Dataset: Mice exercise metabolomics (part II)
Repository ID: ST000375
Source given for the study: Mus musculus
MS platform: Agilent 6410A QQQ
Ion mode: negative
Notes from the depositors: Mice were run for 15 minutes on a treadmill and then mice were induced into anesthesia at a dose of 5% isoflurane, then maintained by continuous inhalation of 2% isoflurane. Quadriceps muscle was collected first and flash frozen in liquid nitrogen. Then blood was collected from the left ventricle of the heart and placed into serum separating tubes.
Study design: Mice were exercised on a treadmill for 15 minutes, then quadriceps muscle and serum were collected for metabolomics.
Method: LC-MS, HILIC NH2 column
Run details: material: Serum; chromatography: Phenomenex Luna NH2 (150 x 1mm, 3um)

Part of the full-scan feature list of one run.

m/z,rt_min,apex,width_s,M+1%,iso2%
279.234,2.02,5.6e3,13,20,-
242.177,2.02,5.2e3,19,-,-
646.614,2.02,4.9e3,13,49,-
336.328,2.03,1.0e5,14,24,4
389.291,2.03,7.1e3,21,28,-
461.291,2.03,5.6e3,18,35,-
473.219,2.05,8.6e3,23,-,-
955.973,2.43,5.8e4,16,20,33
996.012,2.43,1.5e4,20,23,6
119.036,2.43,5.9e3,23,8,-
966.999,2.43,4.6e3,19,23,-
817.547,2.45,5.5e3,16,-,-
235.181,2.47,7.4e3,6,-,-
121.040,2.50,1.1e4,33,-,-
864.576,2.52,1.9e5,4,51,39
818.585,2.52,6.5e4,5,48,27
816.566,2.52,4.9e4,4,48,-
554.344,2.52,3.5e4,4,30,-
804.560,2.52,2.1e4,7,-,-
892.605,2.52,2.0e4,4,60,33
626.346,2.52,1.7e4,4,33,38
530.301,2.52,1.4e4,6,31,38
556.325,2.52,1.3e4,4,30,38
802.562,2.52,1.0e4,8,51,-
602.317,2.52,1.0e4,3,-,-
862.555,2.52,9.8e3,5,53,-
795.553,2.52,9.6e3,6,71,34
582.374,2.52,9.5e3,4,38,-
850.568,2.52,9.4e3,5,52,50
890.589,2.52,9.0e3,5,46,-
264.160,2.52,8.1e3,4,16,-
871.685,2.52,6.6e3,5,60,-
578.336,2.52,6.4e3,4,30,-
826.673,2.52,6.3e3,4,55,-
580.354,2.52,6.2e3,5,37,-
888.575,2.52,6.2e3,4,51,-
806.573,2.52,5.9e3,5,43,-
780.561,2.52,5.3e3,9,40,-
604.312,2.52,5.2e3,6,-,-
891.591,2.52,4.8e3,5,-,-
862.646,2.53,5.2e3,8,54,-
836.525,2.55,6.2e4,6,52,-
838.539,2.55,4.5e4,6,49,-
834.518,2.55,1.0e4,6,56,-
814.542,2.55,8.6e3,9,45,-
790.541,2.57,1.5e6,8,49,18
774.545,2.57,3.1e5,7,45,31
772.530,2.57,2.0e5,7,47,-
812.524,2.57,1.3e4,7,45,-
810.508,2.57,1.2e4,6,57,-
813.525,2.57,6.1e3,7,-,-
808.504,2.57,4.6e3,5,66,-
762.510,2.58,9.0e5,7,46,21
746.515,2.58,6.7e5,7,46,28
788.525,2.58,3.5e5,6,46,-
786.509,2.58,1.6e5,6,49,-
766.540,2.58,1.5e5,8,44,16
760.513,2.58,4.2e4,6,-,-
770.517,2.58,2.4e4,6,54,-
784.495,2.58,9.1e3,5,54,-
327.233,2.58,8.9e3,8,26,-
738.509,2.60,4.8e4,7,45,-
722.513,2.60,3.8e4,6,46,29
740.522,2.60,1.8e4,6,37,-
728.558,2.60,1.4e4,9,38,16
698.514,2.60,7.1e3,8,51,-
734.484,2.60,6.7e3,6,44,-
736.505,2.60,6.2e3,6,-,-
720.498,2.60,4.6e3,6,56,-
742.539,2.62,3.4e4,8,46,34
726.544,2.62,2.4e4,8,45,-
700.529,2.62,2.1e4,7,44,19
714.510,2.62,1.6e4,7,40,-
716.523,2.62,1.3e4,8,43,26
789.611,2.80,4.6e3,8,-,-
738.587,2.82,4.7e3,6,-,-
737.593,2.83,9.5e3,10,-,-
763.599,2.83,8.2e3,4,-,-
779.603,2.83,4.9e3,11,53,-
825.604,2.85,9.9e3,8,65,29
841.548,2.85,4.8e3,18,-,-
819.533,2.87,8.2e3,9,62,-
817.529,2.87,5.2e3,4,-,-
193.070,2.90,7.9e3,36,12,-
464.315,2.90,5.3e3,8,-,-
783.559,2.92,6.3e3,8,57,29
789.545,2.93,4.8e3,5,-,-
253.093,2.95,8.6e3,31,11,-
462.299,2.95,7.1e3,8,25,-
480.310,2.97,3.0e4,8,27,5
473.283,2.97,7.5e3,7,34,10
821.543,2.97,7.3e3,13,50,-
524.279,2.98,8.7e4,8,30,13
436.284,2.98,1.1e4,9,23,6
478.294,3.00,1.0e4,8,27,-
890.637,3.00,8.7e3,10,52,27
500.279,3.00,8.2e3,9,28,16
207.070,3.02,1.6e4,273,-,-
888.624,3.02,1.1e4,10,56,-
793.521,3.02,6.8e3,7,-,-
421.228,3.03,1.2e5,7,21,8
465.306,3.03,6.6e3,7,36,15
795.525,3.03,5.8e3,7,-,-
773.535,3.05,3.4e4,10,-,-
476.278,3.05,5.8e3,9,26,-
452.279,3.07,1.7e4,10,27,5
771.519,3.07,1.1e4,10,-,-
769.506,3.07,6.1e3,10,50,-
243.063,3.08,1.0e4,31,-,-
761.536,3.08,4.6e3,10,-,-
747.520,3.10,2.7e5,10,43,13
805.481,3.10,4.9e3,10,-,-
745.503,3.12,3.7e4,9,-,-
721.503,3.13,2.1e4,10,45,12
719.487,3.15,9.6e3,10,43,-
293.180,3.17,1.5e4,8,19,-
309.174,3.20,4.9e3,8,18,-
279.040,3.23,2.2e4,28,15,37
279.164,3.23,1.1e4,9,18,-
339.200,3.25,2.3e4,10,24,7
265.148,3.30,3.9e4,9,14,7
569.254,3.32,7.1e3,9,29,13
325.185,3.33,1.6e5,10,21,7
248.973,3.37,8.0e3,47,-,-
555.238,3.40,4.7e3,10,31,12
311.169,3.42,1.8e5,10,20,6
215.033,3.42,7.0e4,60,7,35
390.268,3.42,4.9e3,10,23,-
183.012,3.42,4.9e3,15,-,-
239.068,3.47,5.9e3,8,-,-
337.312,3.48,6.4e3,13,-,-
297.153,3.50,4.7e4,11,18,7
311.294,3.53,8.7e3,9,22,-
499.364,3.55,5.8e3,15,-,-
355.266,3.57,4.7e3,12,31,-
332.268,3.60,5.3e3,13,-,-
309.280,3.63,2.9e4,13,23,-
285.102,3.63,4.6e3,128,-,-
297.279,3.63,4.6e3,17,-,-
331.263,3.65,2.0e4,13,24,-
363.210,3.65,1.2e4,14,-,-
365.216,3.65,6.0e3,14,25,-
909.551,3.67,2.0e5,18,52,-
911.564,3.67,1.0e5,18,44,18
327.234,3.70,3.4e5,14,23,-
329.248,3.70,9.7e4,15,22,-
307.264,3.70,1.7e4,15,23,-
907.535,3.72,9.5e3,18,53,-
885.552,3.73,9.2e5,17,51,26
283.265,3.75,3.7e5,15,18,2
943.509,3.75,5.2e3,34,54,-
883.535,3.80,5.5e4,16,50,-
305.248,3.80,3.8e4,14,24,-
881.520,3.80,2.1e4,15,53,-
871.537,3.80,4.9e3,15,55,-
303.234,3.82,2.3e5,11,22,-
281.250,3.83,9.6e5,11,18,-
339.209,3.83,5.0e3,12,26,-
317.226,3.83,4.9e3,13,22,-
269.249,3.85,2.1e4,12,18,-
861.551,3.87,4.2e4,12,47,-
301.218,3.87,4.0e4,11,24,-
857.520,3.87,3.7e4,11,50,-
859.534,3.88,1.9e4,11,44,-
837.550,3.90,2.8e4,11,43,13
279.234,3.92,5.1e5,13,18,-
835.535,3.92,4.3e4,11,48,-
833.520,3.92,2.3e4,11,48,-
351.221,3.93,6.6e3,13,25,-
89.026,3.93,6.4e3,42,-,-
267.234,3.95,1.2e4,13,20,-
255.234,3.97,1.1e6,13,17,2
807.504,3.98,5.3e3,13,45,-
277.218,4.00,2.6e4,14,21,-
809.520,4.00,9.4e3,13,52,16
253.218,4.08,1.0e5,16,18,-
310.127,4.08,3.0e4,22,-,-
241.218,4.10,1.7e4,15,16,-
297.245,4.12,4.9e3,21,19,12
366.109,4.13,7.6e3,22,-,-
367.106,4.17,3.1e4,22,16,-
251.202,4.18,4.6e3,17,-,-
227.202,4.27,3.9e4,17,17,-
509.289,4.28,4.9e3,20,-,-
239.129,4.30,7.0e3,16,17,-
157.037,4.37,5.6e3,37,-,-
166.038,4.40,1.3e4,63,-,-
213.186,4.50,4.9e3,16,-,-
283.114,4.53,1.6e4,67,-,-
261.132,4.60,6.4e3,52,-,-
690.316,4.62,6.4e3,45,-,-
89.044,4.63,7.9e3,54,-,-
130.064,4.68,2.4e5,63,-,-
199.171,4.72,6.2e3,22,17,-
88.041,4.75,2.0e5,62,-,-
131.066,4.77,1.4e4,55,-,-
112.052,4.77,6.7e3,58,-,-
472.178,4.87,1.0e4,55,23,-
116.073,4.93,1.7e4,42,8,-
291.168,4.98,1.0e4,33,-,-
